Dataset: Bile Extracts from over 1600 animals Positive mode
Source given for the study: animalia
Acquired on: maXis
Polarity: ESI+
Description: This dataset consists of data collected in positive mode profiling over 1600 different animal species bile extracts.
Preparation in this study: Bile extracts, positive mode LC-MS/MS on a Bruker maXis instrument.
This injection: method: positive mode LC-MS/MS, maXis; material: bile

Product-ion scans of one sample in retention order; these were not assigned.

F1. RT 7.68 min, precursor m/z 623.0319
125.991, 5; 184.073, 59; 247.926, 4; 269.942, 4; 274.927, 5; 287.947, 6; 289.943, 8; 291.941, 7; 329.949, 5; 331.957, 16; 349.966, 4; 351.960, 14; 352.939, 5; 353.941, 4; 373.945, 5; 393.964, 23; 395.957, 6; 396.933, 4; 413.939, 5; 413.977, 18; 415.972, 22; 416.959, 4; 455.986, 16; 457.987, 10; 475.992, 18; 477.988, 44; 478.980, 7; 539.857, 5; 540.007, 100; 541.001, 12; 558.016, 29; 559.017, 5; 602.024, 4; 620.444, 4; 621.461, 9; 623.035, 88

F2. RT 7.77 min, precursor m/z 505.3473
101.070, 4; 107.086, 5; 124.072, 3; 124.971, 3; 127.062, 4; 141.093, 3; 147.113, 6; 152.109, 3; 160.047, 3; 184.072, 32; 202.167, 4; 210.109, 7; 211.094, 62; 212.097, 13; 213.101, 4; 225.072, 12; 225.109, 100; 226.076, 3; 226.109, 10; 318.123, 3; 333.199, 3; 342.248, 4; 373.251, 3; 403.244, 4; 406.318, 3; 475.327, 4; 502.345, 4; 503.339, 6

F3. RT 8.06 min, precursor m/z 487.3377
107.094, 5; 177.084, 6; 184.067, 9; 195.059, 7; 195.100, 100; 196.104, 5; 197.075, 20; 225.085, 7; 225.114, 6; 315.221, 12; 424.314, 6; 447.301, 5; 485.360, 8; 487.340, 22

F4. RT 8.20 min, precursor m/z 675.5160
125.992, 2; 146.981, 3; 183.957, 3; 184.012, 3; 184.073, 100; 185.066, 5; 200.952, 4; 209.112, 3; 254.067, 2; 263.222, 3; 281.115, 2; 285.187, 2; 305.226, 2; 321.153, 2; 321.219, 4; 321.245, 6; 329.229, 2; 349.261, 3; 355.268, 2; 357.193, 3; 367.238, 2; 371.184, 2; 373.273, 2; 377.264, 5; 378.265, 3; 485.360, 2; 512.233, 2; 563.432, 2; 672.414, 3; 672.466, 4; 673.366, 2; 673.450, 8; 675.517, 83

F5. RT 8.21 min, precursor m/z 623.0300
184.072, 12; 247.938, 4; 269.935, 4; 289.914, 4; 289.942, 8; 290.926, 7; 311.955, 8; 329.958, 4; 331.960, 10; 332.947, 5; 333.949, 7; 351.957, 10; 352.941, 6; 371.955, 4; 373.966, 6; 393.922, 5; 393.967, 14; 395.974, 7; 413.972, 9; 415.924, 4; 415.972, 12; 416.959, 4; 455.982, 24; 457.981, 4; 475.997, 14; 477.001, 4; 477.944, 8; 477.994, 30; 493.971, 4; 540.008, 100; 541.003, 10; 558.020, 28; 620.416, 4; 621.393, 5; 621.462, 5; 623.033, 84

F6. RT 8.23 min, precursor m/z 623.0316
184.071, 12; 204.970, 9; 252.930, 5; 269.932, 5; 287.947, 6; 289.944, 6; 290.932, 6; 291.923, 4; 291.948, 7; 309.956, 6; 311.949, 6; 329.954, 5; 331.949, 9; 333.959, 8; 351.953, 13; 393.972, 16; 395.971, 6; 396.949, 4; 413.982, 22; 415.915, 4; 415.974, 10; 416.957, 6; 455.988, 16; 457.955, 5; 457.992, 8; 475.990, 33; 477.985, 47; 478.997, 8; 540.001, 100; 541.006, 12; 558.017, 37; 558.997, 4; 621.301, 6; 621.435, 6; 621.472, 7; 623.034, 94

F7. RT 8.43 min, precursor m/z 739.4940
95.090, 5; 107.084, 8; 127.079, 4; 184.072, 20; 184.887, 6; 185.076, 4; 200.948, 4; 244.973, 4; 294.169, 4; 301.174, 4; 306.277, 7; 313.236, 4; 330.278, 4; 333.228, 4; 349.226, 6; 382.205, 4; 397.278, 4; 405.216, 4; 464.259, 5; 500.326, 5; 573.406, 4; 599.496, 5; 601.489, 5; 601.530, 5; 611.385, 4; 737.406, 6; 737.527, 7; 737.644, 4; 739.488, 100

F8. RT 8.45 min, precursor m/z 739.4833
135.119, 10; 149.132, 8; 159.118, 6; 177.093, 6; 182.970, 5; 184.068, 14; 184.886, 5; 200.958, 10; 203.183, 8; 216.185, 7; 216.925, 7; 235.196, 5; 298.177, 7; 313.274, 15; 336.926, 5; 339.250, 6; 346.898, 5; 362.200, 6; 362.831, 6; 430.220, 6; 453.216, 5; 455.232, 6; 459.211, 5; 601.489, 8; 601.560, 6; 710.457, 7; 737.487, 5; 739.489, 100

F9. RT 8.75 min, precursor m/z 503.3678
184.858, 6; 184.887, 20; 185.860, 4; 190.129, 4; 225.148, 4; 247.093, 10; 247.130, 30; 248.133, 5; 252.875, 4; 300.069, 4; 460.356, 4; 470.342, 5; 501.374, 6; 503.368, 100

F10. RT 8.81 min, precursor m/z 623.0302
191.954, 9; 204.956, 6; 226.955, 11; 288.927, 6; 289.941, 9; 308.943, 8; 309.933, 6; 331.956, 9; 334.951, 6; 336.218, 10; 343.225, 11; 351.959, 14; 352.949, 8; 369.196, 6; 371.950, 6; 373.944, 6; 393.961, 23; 395.963, 6; 413.979, 19; 415.977, 15; 416.955, 6; 455.992, 22; 457.962, 6; 475.986, 22; 477.986, 29; 478.987, 7; 494.002, 7; 540.009, 95; 540.983, 9; 557.885, 5; 558.017, 40; 559.005, 9; 620.402, 6; 620.517, 6; 621.447, 12; 623.033, 100

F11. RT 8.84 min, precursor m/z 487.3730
158.967, 7; 184.892, 5; 216.921, 12; 226.945, 6; 284.830, 5; 420.180, 4; 447.287, 5; 447.346, 13; 455.225, 5; 455.261, 11; 455.351, 100; 456.258, 5; 456.353, 18; 457.355, 5; 469.473, 5; 485.333, 8; 485.369, 8; 487.373, 69

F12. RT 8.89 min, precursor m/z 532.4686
147.112, 4; 158.962, 16; 226.957, 9; 236.171, 5; 249.142, 7; 280.857, 4; 329.239, 4; 421.321, 4; 529.384, 5; 530.366, 4; 530.440, 4; 532.467, 100

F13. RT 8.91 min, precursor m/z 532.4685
135.002, 6; 158.958, 16; 184.077, 5; 184.882, 5; 189.118, 4; 200.951, 9; 226.959, 8; 236.170, 6; 249.096, 4; 363.395, 4; 461.362, 4; 529.355, 6; 530.307, 4; 530.383, 4; 532.468, 100

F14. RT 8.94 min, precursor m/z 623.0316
158.957, 15; 168.002, 7; 200.956, 8; 226.948, 12; 255.085, 8; 268.952, 10; 269.941, 8; 289.944, 9; 291.914, 11; 292.922, 8; 310.015, 10; 311.296, 10; 331.950, 18; 333.947, 11; 336.949, 8; 340.345, 8; 341.201, 13; 351.964, 10; 352.799, 9; 373.976, 8; 393.971, 21; 395.971, 10; 411.990, 9; 413.976, 11; 415.962, 16; 455.982, 30; 457.989, 12; 475.935, 8; 475.997, 28; 477.987, 50; 540.003, 100; 541.004, 18; 558.020, 36; 559.010, 8; 619.439, 8; 623.036, 86

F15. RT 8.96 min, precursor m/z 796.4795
146.981, 9; 164.006, 4; 164.915, 4; 164.952, 4; 184.074, 23; 184.893, 5; 185.076, 5; 200.952, 4; 216.922, 5; 218.925, 4; 226.950, 5; 287.202, 3; 337.250, 4; 352.151, 3; 388.820, 3; 389.213, 5; 441.221, 6; 542.091, 5; 542.136, 8; 542.255, 90; 543.259, 39; 544.249, 8; 560.282, 3; 611.448, 4; 612.463, 4; 613.484, 4; 615.399, 5; 615.491, 43; 616.384, 3; 616.499, 10; 668.492, 4; 736.464, 3; 739.491, 26; 740.458, 4; 740.499, 4; 796.476, 100

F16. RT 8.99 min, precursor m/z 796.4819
142.932, 4; 146.984, 8; 148.002, 4; 164.913, 6; 184.071, 7; 184.876, 3; 185.081, 4; 200.948, 3; 208.066, 6; 216.914, 4; 226.951, 7; 227.956, 3; 313.271, 4; 320.843, 5; 349.235, 4; 483.245, 3; 542.134, 6; 542.254, 100; 543.189, 7; 543.262, 24; 544.232, 7; 544.267, 7; 558.466, 4; 558.515, 3; 611.451, 7; 615.373, 4; 615.416, 7; 615.499, 35; 616.430, 6; 616.499, 14; 651.494, 5; 651.525, 6; 739.491, 28; 740.441, 4; 740.493, 7; 796.476, 99

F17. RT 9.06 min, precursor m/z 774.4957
124.998, 2; 142.938, 3; 148.002, 12; 184.073, 100; 185.076, 4; 200.953, 2; 226.950, 3; 395.254, 3; 411.248, 4; 484.243, 5; 502.266, 3; 503.269, 2; 518.253, 6; 520.283, 2; 534.230, 2; 536.271, 4; 631.455, 3; 649.474, 13; 650.481, 8; 651.496, 3; 758.550, 2; 759.569, 2; 774.507, 6

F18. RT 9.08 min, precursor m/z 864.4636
158.942, 6; 200.952, 9; 226.952, 9; 252.870, 8; 336.924, 6; 352.894, 9; 406.771, 6; 457.341, 7; 521.420, 6; 540.214, 9; 541.244, 8; 542.212, 9; 542.256, 9; 546.211, 6; 615.454, 11; 615.492, 16; 616.474, 6; 621.487, 8; 739.429, 7; 739.468, 10; 796.260, 7; 796.365, 10; 796.466, 100; 797.191, 6; 797.363, 9; 797.482, 45; 798.433, 17; 798.478, 19; 798.550, 16; 799.513, 6; 804.538, 8; 860.616, 7

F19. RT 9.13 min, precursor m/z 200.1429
104.055, 6; 143.072, 10; 153.049, 5; 157.092, 15; 158.047, 5; 158.080, 5; 159.065, 5; 170.096, 61; 171.054, 6; 171.103, 47; 175.063, 9; 184.097, 8; 200.146, 100

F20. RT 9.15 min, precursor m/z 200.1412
143.055, 8; 157.090, 6; 158.025, 5; 158.064, 5; 165.072, 4; 169.056, 4; 170.043, 5; 170.096, 100; 171.102, 48; 172.105, 7; 175.060, 4; 181.110, 6; 184.117, 6; 200.142, 84

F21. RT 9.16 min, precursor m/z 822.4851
109.069, 4; 158.952, 5; 164.922, 6; 184.067, 15; 216.912, 4; 218.894, 5; 226.950, 17; 240.106, 5; 257.893, 4; 279.224, 4; 310.917, 4; 360.006, 4; 524.367, 5; 540.245, 12; 541.213, 5; 542.154, 6; 542.250, 61; 543.254, 19; 544.253, 6; 625.456, 5; 641.507, 11; 642.518, 8; 644.537, 5; 695.532, 4; 762.534, 4; 819.591, 5; 819.648, 5; 820.465, 4; 820.513, 4; 820.560, 5; 822.494, 100

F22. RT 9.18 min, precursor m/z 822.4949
156.979, 3; 158.961, 4; 184.063, 4; 185.072, 3; 200.941, 3; 216.920, 4; 225.117, 3; 226.918, 6; 226.951, 10; 248.171, 3; 258.122, 3; 343.186, 3; 374.241, 4; 540.240, 23; 541.235, 13; 542.254, 29; 543.157, 4; 543.264, 19; 544.251, 9; 641.475, 4; 641.513, 11; 642.517, 4; 657.439, 3; 765.502, 7; 819.565, 5; 819.631, 4; 822.490, 100

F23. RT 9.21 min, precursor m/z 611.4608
158.962, 5; 192.035, 4; 200.915, 6; 200.946, 24; 231.101, 4; 254.862, 4; 270.970, 5; 280.171, 6; 291.220, 10; 298.216, 5; 317.115, 8; 317.207, 100; 318.208, 25; 319.217, 7; 331.169, 7; 331.221, 10; 332.217, 5; 333.220, 4; 355.214, 4; 545.461, 5; 546.367, 4; 546.494, 12; 609.461, 13; 611.461, 16

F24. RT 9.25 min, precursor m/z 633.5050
158.965, 30; 165.093, 6; 200.947, 7; 203.008, 5; 208.152, 6; 209.120, 36; 210.119, 8; 221.123, 7; 226.952, 42; 249.143, 18; 250.159, 7; 251.246, 5; 289.783, 6; 317.251, 8; 319.217, 6; 326.881, 7; 335.235, 9; 337.170, 7; 343.232, 6; 347.223, 11; 349.231, 100; 350.237, 30; 377.264, 7; 630.342, 6; 630.545, 5; 631.420, 5; 631.473, 18; 631.500, 20; 633.499, 82

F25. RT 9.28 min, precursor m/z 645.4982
174.959, 6; 216.889, 7; 216.918, 6; 218.921, 11; 226.951, 7; 264.268, 10; 275.861, 5; 325.230, 6; 333.216, 5; 336.253, 6; 346.210, 5; 347.192, 5; 347.217, 6; 349.232, 28; 350.228, 6; 351.171, 7; 351.243, 100; 352.219, 6; 361.186, 5; 361.226, 6; 365.215, 9; 366.217, 5; 373.136, 5; 391.250, 7; 643.396, 11; 643.475, 19; 645.503, 95

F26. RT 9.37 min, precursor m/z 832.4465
146.979, 3; 158.964, 39; 159.955, 3; 184.073, 8; 184.887, 3; 200.936, 4; 216.909, 5; 226.951, 100; 227.949, 3; 228.953, 4; 286.844, 3; 294.924, 3; 295.941, 2; 340.958, 2; 352.904, 2; 560.493, 19; 561.499, 11; 765.572, 3; 829.551, 4

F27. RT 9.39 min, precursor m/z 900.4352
151.098, 5; 156.987, 6; 158.963, 32; 200.944, 9; 216.899, 7; 216.933, 6; 226.950, 100; 227.954, 11; 294.935, 9; 336.938, 5; 352.894, 5; 358.991, 4; 362.879, 5; 362.921, 5; 420.882, 13; 436.022, 4; 560.472, 15; 561.490, 7; 619.306, 4; 781.961, 4; 830.576, 5; 896.596, 4

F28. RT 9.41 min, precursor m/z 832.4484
158.964, 36; 184.069, 15; 200.905, 4; 200.953, 10; 213.005, 5; 216.923, 14; 218.917, 13; 226.949, 100; 241.071, 8; 271.989, 5; 294.922, 6; 294.944, 9; 420.852, 5; 422.967, 5; 560.500, 15; 561.224, 5; 646.488, 4; 647.515, 6; 648.532, 8; 658.469, 4; 764.452, 4; 830.616, 6

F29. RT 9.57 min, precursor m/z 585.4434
134.017, 4; 158.958, 6; 175.063, 5; 177.039, 3; 216.926, 4; 298.025, 4; 299.250, 3; 331.212, 9; 333.166, 8; 333.232, 7; 529.367, 4; 529.395, 5; 530.397, 5; 547.342, 4; 585.445, 100

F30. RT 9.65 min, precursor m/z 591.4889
142.944, 4; 158.944, 6; 158.965, 5; 185.109, 5; 190.059, 5; 200.962, 6; 202.044, 5; 212.096, 5; 216.924, 20; 219.095, 5; 222.069, 6; 226.951, 10; 252.871, 9; 265.105, 4; 307.204, 4; 319.234, 4; 333.234, 40; 334.248, 8; 335.251, 38; 336.258, 12; 337.206, 4; 588.492, 6; 589.482, 38; 591.497, 100
